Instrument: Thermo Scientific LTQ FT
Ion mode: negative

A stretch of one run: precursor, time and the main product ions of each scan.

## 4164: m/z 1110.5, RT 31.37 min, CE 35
- 949.4:2.0%
- 1064.3:100.0%

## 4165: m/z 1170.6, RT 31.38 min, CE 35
- 1064.3:4.6%
- 1104.4:2.5%
- 1106.3:2.8%
- 1122.3:8.2%
- 1124.2:100.0%

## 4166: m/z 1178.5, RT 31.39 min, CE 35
- 668.1:2.2%
- 1131.5:13.0%
- 1132.2:100.0%

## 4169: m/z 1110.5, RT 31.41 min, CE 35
- 949.3:2.6%
- 1064.3:100.0%

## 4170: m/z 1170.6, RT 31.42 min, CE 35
- 1064.3:3.3%
- 1104.2:2.1%
- 1105.1:2.1%
- 1106.3:3.7%
- 1122.2:6.1%
- 1123.6:12.2%
- 1124.3:100.0%

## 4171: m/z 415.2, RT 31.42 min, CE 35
- 178.9:16.4%
- 207.0:100.0%
- 225.0:3.1%
- 274.8:15.3%
- 278.8:5.1%
- 304.0:91.2%
- 347.0:4.9%
- 347.9:63.4%
- 367.9:5.1%
- 368.8:3.7%
- 370.1:5.8%
- 379.9:3.6%

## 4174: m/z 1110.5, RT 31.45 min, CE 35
- 949.3:3.9%
- 1064.2:100.0%

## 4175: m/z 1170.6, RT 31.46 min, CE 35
- 1064.4:4.6%
- 1104.2:3.5%
- 1105.3:2.3%
- 1106.3:3.9%
- 1122.2:5.7%
- 1123.8:23.4%
- 1124.4:100.0%

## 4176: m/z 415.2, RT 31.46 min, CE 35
- 142.9:3.2%
- 178.9:17.0%
- 206.9:100.0%
- 224.8:3.7%
- 274.9:13.3%
- 279.0:6.8%
- 304.0:93.7%
- 347.2:12.8%
- 347.9:63.0%
- 367.9:3.8%
- 368.9:4.4%
- 370.0:4.5%
- 370.8:3.4%
- 379.8:2.6%

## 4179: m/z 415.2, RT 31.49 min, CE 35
- 179.0:18.1%
- 207.1:88.8%
- 224.9:2.7%
- 275.0:13.2%
- 278.9:8.3%
- 304.1:100.0%
- 347.9:72.1%
- 369.0:4.0%
- 370.1:4.3%
- 379.9:2.7%

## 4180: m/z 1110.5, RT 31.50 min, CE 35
- 949.3:5.8%
- 1062.1:4.2%
- 1063.8:12.5%
- 1064.4:100.0%
- 1093.4:2.7%

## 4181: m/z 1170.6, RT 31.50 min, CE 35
- 1064.4:3.8%
- 1104.3:9.4%
- 1105.4:6.1%
- 1106.2:3.3%
- 1122.2:5.7%
- 1123.5:10.3%
- 1124.3:100.0%

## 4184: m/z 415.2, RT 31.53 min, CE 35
- 142.9:2.2%
- 160.9:3.5%
- 179.0:16.1%
- 207.0:89.2%
- 224.9:4.0%
- 274.9:14.0%
- 278.8:5.3%
- 304.1:100.0%
- 347.2:7.6%
- 347.9:65.7%
- 369.1:6.8%
- 369.9:4.6%
- 371.0:2.6%
- 380.0:2.6%

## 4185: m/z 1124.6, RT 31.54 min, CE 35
- 1046.2:66.8%
- 1078.2:100.0%

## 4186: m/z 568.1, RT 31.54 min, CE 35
- 207.0:26.3%
- 218.9:4.2%
- 304.1:15.9%
- 347.8:100.0%
- 348.9:2.3%
- 481.1:2.8%
- 483.9:2.3%
- 498.7:3.5%
- 500.0:6.4%
- 500.9:9.1%
- 520.1:4.1%
- 520.9:5.8%
- 521.9:6.6%
- 523.1:7.6%

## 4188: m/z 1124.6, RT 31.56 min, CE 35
- 1046.3:53.8%
- 1078.1:100.0%

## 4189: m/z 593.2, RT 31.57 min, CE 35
- 207.1:7.4%
- 221.0:3.4%
- 285.0:100.0%
- 286.0:14.4%
- 304.1:9.9%
- 305.1:3.5%
- 450.9:7.9%
- 523.0:5.2%
- 524.1:5.0%
- 524.8:16.5%
- 525.9:3.9%
- 534.1:7.3%
- 545.3:4.2%
- 548.1:3.3%

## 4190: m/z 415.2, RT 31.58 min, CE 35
- 179.0:12.6%
- 207.0:100.0%
- 274.9:14.8%
- 278.9:5.3%
- 304.0:84.8%
- 346.0:3.2%
- 347.1:7.3%
- 347.9:61.6%
- 367.9:3.0%
- 369.0:6.8%
- 369.9:6.0%
- 380.0:2.3%

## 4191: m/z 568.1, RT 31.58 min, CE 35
- 207.1:26.0%
- 218.9:6.3%
- 303.9:25.9%
- 347.8:100.0%
- 348.8:4.3%
- 498.8:3.6%
- 499.9:3.7%
- 500.9:10.9%
- 519.8:4.2%
- 520.8:11.7%
- 522.0:6.0%
- 523.1:5.4%
- 525.0:4.5%
- 549.2:3.5%

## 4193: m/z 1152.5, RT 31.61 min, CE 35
- 1104.2:10.5%
- 1105.6:15.3%
- 1106.2:100.0%

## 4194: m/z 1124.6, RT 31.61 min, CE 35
- 1046.3:58.5%
- 1078.2:100.0%

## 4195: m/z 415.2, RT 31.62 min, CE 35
- 143.1:2.5%
- 179.0:13.2%
- 207.0:97.0%
- 224.9:3.3%
- 274.9:12.1%
- 279.0:5.1%
- 304.1:100.0%
- 347.8:71.2%
- 367.9:2.6%
- 369.1:12.5%
- 370.0:7.5%
- 371.0:2.3%
- 380.1:2.6%

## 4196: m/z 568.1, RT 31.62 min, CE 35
- 207.1:20.8%
- 218.9:4.7%
- 304.0:18.5%
- 322.9:3.5%
- 347.9:100.0%
- 404.9:2.6%
- 498.7:3.5%
- 500.7:10.1%
- 510.9:2.8%
- 519.8:3.8%
- 520.7:4.2%
- 521.6:10.0%
- 522.3:4.2%
- 523.3:5.5%

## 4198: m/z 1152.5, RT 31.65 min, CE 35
- 1104.2:16.6%
- 1105.5:17.6%
- 1106.3:100.0%

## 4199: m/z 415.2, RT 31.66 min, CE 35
- 161.0:2.3%
- 179.0:20.2%
- 206.9:100.0%
- 224.9:6.0%
- 275.0:10.0%
- 278.9:5.3%
- 282.9:2.2%
- 304.1:87.1%
- 346.8:3.7%
- 347.8:67.0%
- 368.2:2.3%
- 369.0:16.9%
- 370.0:5.9%
- 379.8:4.5%

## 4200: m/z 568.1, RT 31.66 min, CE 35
- 207.0:15.5%
- 218.9:4.0%
- 304.1:21.8%
- 347.8:100.0%
- 498.6:5.2%
- 500.5:11.6%
- 501.2:2.7%
- 509.9:2.8%
- 519.7:3.9%
- 521.0:7.6%
- 522.0:8.7%
- 523.1:7.0%
- 524.1:2.6%
- 536.0:2.2%

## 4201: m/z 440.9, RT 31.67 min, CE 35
- 160.9:8.0%
- 162.7:8.8%
- 218.9:100.0%
- 219.9:14.3%
- 221.0:75.2%
- 286.8:10.6%
- 288.8:5.4%
- 304.9:4.3%
- 372.0:5.8%
- 372.9:13.9%
- 394.2:4.3%
- 395.0:4.8%
- 396.8:6.4%
- 398.0:6.1%

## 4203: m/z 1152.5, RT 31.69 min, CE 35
- 1104.3:32.6%
- 1105.5:29.6%
- 1106.3:100.0%

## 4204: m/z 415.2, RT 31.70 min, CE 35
- 143.0:2.6%
- 160.9:2.7%
- 179.0:29.9%
- 207.1:99.3%
- 224.9:9.5%
- 274.9:16.3%
- 278.9:7.0%
- 283.2:4.9%
- 304.0:100.0%
- 347.0:4.0%
- 347.9:64.4%
- 369.0:17.4%
- 370.0:10.3%
- 380.0:5.0%

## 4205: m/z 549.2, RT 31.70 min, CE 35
- 387.1:100.0%
- 388.2:16.6%
- 480.9:2.2%
- 502.9:4.0%
- 504.0:3.2%
- 504.9:3.0%
